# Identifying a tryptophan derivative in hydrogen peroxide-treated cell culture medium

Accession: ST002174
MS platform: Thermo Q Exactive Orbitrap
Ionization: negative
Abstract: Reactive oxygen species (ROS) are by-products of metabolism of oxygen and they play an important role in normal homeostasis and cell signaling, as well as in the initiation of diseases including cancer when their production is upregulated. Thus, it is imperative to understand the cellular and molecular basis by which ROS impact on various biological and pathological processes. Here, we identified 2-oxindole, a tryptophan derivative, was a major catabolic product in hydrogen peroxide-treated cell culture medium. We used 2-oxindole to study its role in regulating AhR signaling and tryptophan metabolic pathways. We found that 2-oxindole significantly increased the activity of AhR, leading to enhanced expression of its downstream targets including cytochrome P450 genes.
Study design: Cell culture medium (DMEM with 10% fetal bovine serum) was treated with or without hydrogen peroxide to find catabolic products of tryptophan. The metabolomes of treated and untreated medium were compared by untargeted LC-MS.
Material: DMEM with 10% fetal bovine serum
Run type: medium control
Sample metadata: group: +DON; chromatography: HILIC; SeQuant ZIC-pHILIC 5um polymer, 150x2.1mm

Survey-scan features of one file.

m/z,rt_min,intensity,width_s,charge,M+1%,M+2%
91.039,16.81,7.6e4,10,-,-,-
114.935,16.88,1.1e5,126,-,-,-
91.005,16.88,2.1e4,33,-,-,-
258.921,16.90,1.8e4,327,-,-,-
216.919,16.92,2.4e4,36,-,-,-
209.009,16.95,1.3e5,13,1,9,-
165.019,16.97,7.1e4,502,-,-,-
93.018,16.97,5.3e4,25,-,-,-
91.005,16.97,2.3e4,64,-,-,-
107.035,16.99,1.0e5,17,-,-,-
132.056,16.99,3.7e4,14,-,-,-
145.051,16.99,2.2e4,15,-,-,-
163.062,16.99,2.2e4,14,-,-,-
148.051,16.99,2.1e4,14,-,-,-
131.035,16.99,1.9e4,17,-,-,-
133.051,16.99,1.7e4,19,-,-,-
83.024,17.02,9.2e4,47,-,-,-
272.883,17.02,6.5e4,86,-,-,-
122.035,17.02,1.8e4,21,-,-,-
273.883,17.15,1.9e4,80,-,-,-
91.006,17.18,1.8e4,13,-,-,-
195.905,17.27,6.2e4,80,-,-,-
93.018,17.27,5.2e4,24,-,-,-
117.928,17.27,3.9e4,82,-,-,-
94.996,17.30,5.1e4,25,-,-,-
131.082,17.41,9.4e4,25,1,6,-
78.958,17.46,8.7e4,152,-,-,-
75.993,17.48,3.1e4,546,-,-,-
94.963,17.53,4.7e4,17,-,-,-
172.916,17.55,2.1e4,48,-,-,-
216.919,17.55,1.7e4,75,-,-,-
132.983,17.57,2.3e4,459,-,-,-
91.005,17.57,2.0e4,21,-,-,-
91.039,17.62,9.3e4,60,-,-,-
93.018,17.64,5.6e4,15,-,-,-
194.939,17.71,4.4e4,11,-,-,-
132.867,17.80,2.4e4,21,-,-,-
93.018,17.85,5.4e4,28,-,-,-
94.996,17.92,5.1e4,21,-,-,-
272.883,18.01,7.6e4,29,-,-,-
117.928,18.01,5.0e4,30,-,-,-
114.933,18.03,2.0e4,22,-,-,-
273.883,18.03,1.8e4,26,-,-,-
195.905,18.06,6.7e4,29,1,10,-
94.963,18.10,5.0e4,7,-,-,-
143.915,18.10,1.8e4,28,-,-,-
172.916,18.13,2.1e4,18,-,-,-
148.051,18.13,2.1e4,40,-,-,-
83.024,18.15,9.5e4,50,-,-,-
94.997,18.24,4.9e4,8,-,-,-
107.035,18.29,1.2e5,10,-,-,-
109.040,18.29,7.2e4,46,-,-,-
194.939,18.29,4.8e4,56,-,-,-
132.056,18.29,3.6e4,21,-,-,-
152.970,18.29,3.6e4,509,-,-,-
145.051,18.29,2.9e4,8,-,-,-
122.035,18.29,2.8e4,10,-,-,-
163.062,18.29,2.2e4,21,-,-,-
131.035,18.29,2.1e4,7,-,-,-
120.056,18.29,2.0e4,38,-,-,-
110.035,18.29,1.8e4,18,-,-,-
94.996,18.31,5.1e4,22,-,-,-
92.024,18.31,5.1e4,111,-,-,-
93.018,18.31,5.1e4,7,-,-,-
114.932,18.45,2.6e4,11,-,-,-
280.906,18.59,1.8e4,110,-,-,-
188.954,18.61,2.8e4,154,-,-,-
93.018,18.73,5.2e4,20,-,-,-
76.990,18.73,4.1e4,584,-,-,-
225.004,18.75,2.1e4,14,-,-,-
94.996,18.82,5.2e4,10,-,-,-
194.939,18.84,3.4e4,11,-,-,-
233.924,18.89,2.4e4,350,-,-,-
194.868,18.98,2.3e4,292,-,-,-
232.924,19.00,1.8e5,370,-,-,-
114.935,19.00,1.4e5,297,-,-,-
174.954,19.00,1.1e5,171,-,-,-
92.021,19.00,1.1e5,718,-,-,-
107.933,19.00,9.8e4,654,-,-,-
319.063,19.00,9.4e4,16,-,-,-
83.024,19.00,8.9e4,73,-,-,-
98.966,19.00,7.8e4,364,-,-,-
185.090,19.00,7.8e4,20,-,-,-
94.963,19.00,7.5e4,25,-,-,-
203.088,19.00,7.4e4,20,1,17,11
116.933,19.00,7.0e4,835,-,-,-
93.018,19.00,6.8e4,10,-,-,-
146.965,19.00,5.7e4,27,-,-,-
219.066,19.00,5.6e4,22,-,-,-
194.939,19.00,4.6e4,10,-,-,-
92.024,19.00,4.4e4,20,-,-,-
107.035,19.00,4.3e4,5,-,-,-
229.080,19.00,3.7e4,22,-,-,-
236.953,19.00,3.6e4,190,-,-,-
313.186,19.00,3.3e4,19,1,14,-
155.946,19.00,2.8e4,343,-,-,-
285.038,19.00,2.8e4,25,-,-,-
243.081,19.00,2.7e4,20,-,-,-
265.057,19.00,2.4e4,19,-,-,-
122.992,19.00,2.4e4,36,-,-,-
